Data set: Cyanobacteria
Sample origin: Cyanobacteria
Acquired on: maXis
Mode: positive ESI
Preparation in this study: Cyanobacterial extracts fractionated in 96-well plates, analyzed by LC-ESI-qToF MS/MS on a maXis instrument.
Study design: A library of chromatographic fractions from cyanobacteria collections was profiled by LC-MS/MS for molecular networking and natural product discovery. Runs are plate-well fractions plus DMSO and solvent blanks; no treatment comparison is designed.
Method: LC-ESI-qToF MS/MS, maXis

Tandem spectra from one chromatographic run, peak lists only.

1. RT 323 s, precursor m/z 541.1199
156.042, 51; 381.149, 77; 463.282, 61; 464.279, 51; 465.237, 52; 481.253, 58; 509.294, 53; 524.264, 56; 525.302, 50; 539.248, 100

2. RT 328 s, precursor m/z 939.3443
197.054, 20; 261.147, 11; 281.111, 12; 350.181, 12; 366.181, 15; 449.233, 16; 481.255, 100; 482.261, 66; 483.264, 14; 483.306, 14

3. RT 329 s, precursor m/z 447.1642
143.104, 52; 145.098, 46; 161.103, 53; 253.126, 47; 273.217, 96; 417.272, 47; 422.241, 51; 424.743, 56; 429.252, 54; 445.233, 100

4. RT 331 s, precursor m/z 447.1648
137.061, 85; 177.161, 59; 183.124, 62; 218.067, 60; 225.164, 60; 227.109, 83; 285.124, 59; 318.188, 69; 429.255, 70; 445.231, 100

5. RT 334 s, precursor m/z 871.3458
173.019, 12; 443.222, 4; 447.249, 100; 448.253, 29; 449.253, 11

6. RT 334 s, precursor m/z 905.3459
197.055, 9; 447.247, 41; 448.251, 11; 449.229, 17; 463.243, 9; 479.271, 15; 481.253, 100; 482.256, 33; 483.262, 17; 483.301, 10

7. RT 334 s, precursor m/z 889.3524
265.953, 8; 447.245, 32; 448.249, 8; 461.224, 28; 462.237, 15; 463.236, 50; 464.238, 17; 465.257, 100; 466.261, 30; 467.268, 25

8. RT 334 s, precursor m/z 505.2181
125.022, 8; 173.019, 14; 213.074, 9; 425.270, 8; 447.247, 100; 448.251, 26; 449.261, 11; 465.264, 6; 487.303, 12; 488.310, 6

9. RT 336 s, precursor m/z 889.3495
430.208, 13; 447.247, 62; 448.248, 17; 461.227, 53; 462.228, 50; 463.226, 99; 464.233, 46; 465.258, 100; 466.263, 19; 467.271, 34

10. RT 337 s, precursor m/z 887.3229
429.203, 14; 447.248, 28; 448.250, 19; 459.207, 12; 461.227, 70; 462.228, 25; 463.225, 100; 464.229, 32; 465.254, 46; 467.273, 12

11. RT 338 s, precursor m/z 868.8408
173.020, 2; 447.249, 100; 448.252, 22; 449.254, 2; 465.259, 2

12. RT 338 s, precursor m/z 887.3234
429.201, 32; 430.207, 17; 447.249, 29; 459.214, 18; 461.228, 100; 462.230, 36; 463.225, 70; 464.230, 29; 465.260, 57; 467.274, 15

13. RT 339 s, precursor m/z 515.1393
173.021, 19; 174.028, 15; 273.218, 11; 274.226, 9; 304.124, 9; 329.675, 9; 447.247, 100; 448.256, 33; 464.237, 10; 493.224, 9

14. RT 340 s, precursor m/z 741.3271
173.019, 17; 315.096, 10; 317.206, 64; 317.269, 13; 319.219, 11; 320.256, 13; 368.007, 10; 447.250, 100; 448.252, 31; 465.263, 19

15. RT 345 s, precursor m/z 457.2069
123.120, 33; 151.038, 51; 151.109, 32; 153.055, 38; 175.074, 49; 241.192, 32; 305.150, 31; 429.203, 100; 443.218, 47; 444.223, 44

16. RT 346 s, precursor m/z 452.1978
151.079, 35; 175.076, 74; 175.143, 32; 197.058, 36; 212.082, 34; 283.175, 48; 393.272, 33; 402.176, 33; 449.262, 81; 450.273, 100

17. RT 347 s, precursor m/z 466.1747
257.120, 16; 281.111, 100; 282.118, 19; 409.263, 15; 447.247, 62; 448.248, 25; 449.257, 19; 451.280, 18; 463.243, 49; 464.247, 45

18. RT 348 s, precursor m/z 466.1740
233.151, 33; 281.114, 100; 282.119, 21; 311.193, 24; 363.190, 26; 365.175, 27; 445.234, 43; 447.251, 82; 463.238, 46; 464.244, 36

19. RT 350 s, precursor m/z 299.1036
151.073, 47; 175.076, 44; 187.077, 44; 199.073, 54; 212.088, 41; 223.118, 43; 257.251, 62; 297.149, 100; 297.180, 46; 297.214, 51

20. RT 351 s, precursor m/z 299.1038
191.190, 80; 225.224, 73; 243.060, 71; 247.106, 71; 248.115, 68; 273.216, 80; 279.130, 99; 281.260, 84; 283.172, 100; 297.140, 87

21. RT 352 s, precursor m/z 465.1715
281.153, 17; 407.213, 18; 433.236, 17; 445.231, 26; 447.247, 26; 448.248, 24; 449.263, 29; 461.233, 24; 462.236, 30; 463.244, 100

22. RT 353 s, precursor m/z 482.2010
122.107, 43; 151.072, 75; 176.118, 59; 191.108, 76; 197.055, 47; 450.268, 48; 463.288, 100; 464.281, 52; 479.265, 64; 480.281, 58

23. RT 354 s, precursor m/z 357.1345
125.064, 56; 144.100, 59; 149.092, 51; 163.077, 54; 199.066, 51; 252.142, 56; 279.151, 55; 299.152, 53; 355.190, 100; 355.316, 56

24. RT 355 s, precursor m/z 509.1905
462.281, 3; 465.296, 100; 466.298, 27; 467.300, 5; 507.267, 6

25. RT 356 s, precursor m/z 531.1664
151.074, 79; 167.036, 88; 167.871, 68; 180.070, 69; 273.154, 83; 378.746, 81; 401.228, 71; 462.784, 71; 469.276, 100; 491.275, 91

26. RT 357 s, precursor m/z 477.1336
277.079, 11; 289.086, 7; 317.203, 7; 344.142, 8; 345.146, 100; 346.146, 18; 373.171, 7; 443.218, 8; 445.197, 21; 463.276, 7

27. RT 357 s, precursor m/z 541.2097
235.055, 55; 393.200, 70; 394.203, 77; 395.215, 100; 462.784, 71; 465.295, 73; 509.287, 66; 510.296, 65; 522.293, 62; 539.269, 58

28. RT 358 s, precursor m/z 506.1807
123.049, 3; 250.137, 2; 297.070, 2; 361.138, 4; 371.213, 2; 403.275, 2; 465.296, 100; 465.394, 3; 466.299, 20; 480.965, 2

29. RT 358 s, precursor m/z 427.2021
153.053, 100; 161.132, 33; 217.198, 36; 231.100, 30; 273.221, 34; 313.183, 27; 407.253, 34; 409.275, 69; 410.272, 30; 425.267, 57

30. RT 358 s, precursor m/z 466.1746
161.128, 51; 281.113, 43; 431.220, 51; 432.217, 48; 433.229, 57; 445.233, 44; 447.247, 94; 448.260, 82; 463.247, 75; 464.250, 100
